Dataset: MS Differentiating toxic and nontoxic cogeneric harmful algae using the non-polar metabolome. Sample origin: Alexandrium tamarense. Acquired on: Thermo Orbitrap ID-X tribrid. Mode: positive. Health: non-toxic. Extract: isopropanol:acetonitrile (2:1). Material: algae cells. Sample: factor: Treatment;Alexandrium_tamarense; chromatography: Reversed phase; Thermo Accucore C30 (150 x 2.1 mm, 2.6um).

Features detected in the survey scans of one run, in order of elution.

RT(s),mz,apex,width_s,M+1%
46,371.228,2.5e6,4,20
46,260.113,2.4e6,4,13
46,352.066,2.0e6,3,-
46,331.008,1.6e6,3,29
46,200.165,1.4e6,4,11
46,245.067,1.2e6,2,-
46,415.254,9.8e5,4,33
46,342.038,8.1e5,2,-
46,539.304,7.8e5,3,-
46,583.330,6.3e5,3,-
46,365.157,5.2e5,3,-
46,627.356,5.1e5,2,-
46,240.082,4.7e5,3,-
46,497.236,4.7e5,3,-
46,453.210,4.7e5,4,-
46,409.183,4.4e5,3,-
46,457.014,4.4e5,2,-
46,585.288,4.3e5,2,-
46,455.017,4.2e5,2,-
46,930.585,3.9e5,4,-
46,268.015,3.3e5,3,-
47,300.202,2.9e6,3,15
47,321.137,2.5e6,3,-
47,798.506,2.4e6,4,45
47,407.225,1.7e6,3,-
47,319.173,1.6e6,3,-
47,363.199,1.6e6,3,21
47,169.110,1.5e6,3,-
47,239.149,1.4e6,3,-
47,842.532,1.4e6,4,43
47,495.278,8.6e5,2,-
47,465.046,8.2e5,4,-
47,701.494,7.9e5,4,33
47,451.251,6.9e5,4,23
47,329.134,6.9e5,6,16
47,430.283,6.8e5,3,49
47,886.558,6.4e5,5,58
47,195.123,5.8e5,3,-
47,231.048,3.9e5,3,-
47,236.079,3.7e5,4,-
47,333.129,3.7e5,6,-
47,467.803,3.6e5,3,-
47,687.356,3.2e5,2,-
47,467.043,3.2e5,4,-
47,385.243,2.4e6,3,16
47,379.173,1.5e6,3,13
47,423.199,1.4e6,3,21
47,207.186,9.2e5,3,-
47,386.257,9.0e5,3,57
47,467.225,8.9e5,3,43
47,408.270,8.0e5,3,53
47,429.269,7.8e5,2,-
47,335.147,7.5e5,2,-
47,511.251,7.1e5,3,-
47,555.278,7.0e5,3,-
47,450.282,6.7e5,4,36
47,518.353,6.3e5,4,-
47,460.311,5.1e5,3,-
47,905.680,4.9e5,4,63
47,244.118,4.3e5,4,-
47,643.330,3.6e5,2,-
47,386.238,3.3e5,3,-
48,453.845,1.8e6,5,-
48,253.165,1.3e6,3,-
48,270.191,1.1e6,3,-
48,242.139,9.7e5,3,-
48,364.243,8.2e5,3,28
48,372.259,7.5e5,4,-
48,166.065,7.3e5,6,-
48,340.259,7.3e5,2,-
48,328.233,6.2e5,5,-
48,241.079,5.8e5,3,-
48,562.380,5.3e5,3,-
48,173.449,5.0e5,6,-
48,298.222,4.7e5,3,-
48,186.113,4.5e5,5,-
48,195.063,4.1e5,5,-
48,204.123,3.8e5,4,-
49,386.275,2.2e6,4,22
49,724.570,1.8e6,3,45
49,342.249,1.7e6,3,17
49,430.301,1.5e6,3,22
49,696.538,1.1e6,4,37
49,400.233,8.6e5,4,-
49,474.327,8.5e5,3,-
49,416.285,7.5e5,4,-
49,230.139,6.4e5,4,-
49,374.181,4.1e5,3,-
49,498.401,4.0e5,4,-
49,548.364,3.7e5,4,-
49,448.269,3.7e5,4,-
49,386.269,5.8e5,3,-
49,233.201,5.6e5,3,-
49,256.082,5.6e5,4,-
49,288.181,4.0e5,4,-
50,332.170,5.3e5,4,-
50,256.154,4.7e5,4,-
50,314.160,4.6e5,4,-
50,314.196,4.1e5,4,-
50,253.063,3.5e5,7,-
50,274.165,3.3e5,6,-
50,232.154,8.3e5,4,-
50,424.233,7.1e5,4,27
50,364.212,4.9e5,5,-
50,372.202,4.1e5,7,-
50,151.035,3.4e5,9,-
50,244.154,3.4e5,4,-
51,714.385,5.7e5,6,50
51,394.222,4.8e5,3,-
51,246.170,1.5e6,4,-
51,256.129,1.5e6,4,16
51,344.207,1.1e6,4,19
51,326.207,9.7e5,3,-
51,251.185,8.7e5,4,-
51,175.050,7.5e5,4,-
51,417.223,4.7e5,4,-
51,730.380,4.5e5,7,46
51,340.223,4.4e5,3,-
51,372.165,4.1e5,4,-
51,197.117,3.8e5,3,-
51,574.358,3.7e5,5,50
52,560.343,1.6e6,4,34
52,474.271,1.1e6,4,25
52,356.243,9.0e5,4,25
52,239.128,7.2e5,4,-
52,249.112,5.4e5,3,-
52,267.123,4.9e5,4,-
52,309.227,1.7e6,3,14
52,488.287,9.1e5,4,29
52,414.194,6.8e5,4,23
52,354.285,5.2e5,3,-
52,291.123,4.8e5,5,25
52,281.138,3.2e5,3,-
53,384.238,7.7e5,3,-
53,552.256,5.4e5,5,-
53,489.269,4.3e5,3,-
53,412.233,3.2e5,5,-
53,181.122,4.9e5,8,-
53,534.327,4.1e5,3,28
53,336.228,3.3e5,4,-
53,170.066,3.2e5,10,-
54,171.149,2.4e6,3,10
54,351.180,1.2e6,3,18
54,580.288,5.6e5,4,25
54,347.149,4.3e5,4,20
54,228.159,3.5e5,3,-
55,237.149,8.5e5,4,21
55,800.603,6.7e5,4,55
55,275.139,5.9e5,3,17
55,345.272,5.4e5,3,31
55,260.186,5.2e5,4,15
55,384.296,3.3e5,3,-
55,257.128,7.6e5,3,15
55,396.238,6.5e5,4,20
55,348.326,6.1e5,4,35
55,376.233,4.8e5,4,21
56,432.259,5.0e5,4,21
56,445.254,4.6e5,3,30
56,550.387,5.2e5,4,57
56,994.688,4.8e5,4,62
56,572.400,3.7e5,4,66
57,950.662,1.1e6,4,48
57,506.361,8.7e5,4,57
57,484.348,8.1e5,4,58
57,451.165,6.2e5,6,28
57,528.374,6.2e5,4,62
57,324.217,4.5e5,3,17
57,774.558,2.8e6,4,44
57,818.584,2.7e6,4,49
57,862.610,2.4e6,4,47
57,906.636,1.7e6,4,50
57,642.479,9.0e5,3,40
57,368.264,8.6e5,3,19
57,531.280,7.1e5,3,28
57,462.335,6.6e5,4,54
57,440.322,3.9e5,4,40
57,351.238,3.7e5,3,-
58,730.531,2.4e6,4,35
58,553.262,1.6e6,3,28
58,686.505,1.6e6,4,36
58,263.164,4.3e5,4,16
58,598.453,4.2e5,4,32
58,618.385,3.9e5,3,34
58,396.296,3.2e5,4,-
58,619.479,6.4e5,4,39
58,406.244,3.4e5,4,16
58,228.196,3.2e5,4,-
59,328.212,7.2e5,3,15
59,223.133,6.2e5,3,7
59,273.123,5.0e5,3,20
59,528.353,4.8e5,3,31
59,334.238,4.1e5,3,23
59,289.180,3.2e5,4,15
60,283.154,8.3e5,4,15
60,800.604,5.5e5,5,80
60,291.195,3.9e5,6,23
60,326.952,6.8e5,4,-
60,524.322,5.8e5,4,36
61,343.188,7.1e5,3,17
61,552.353,6.2e5,3,29
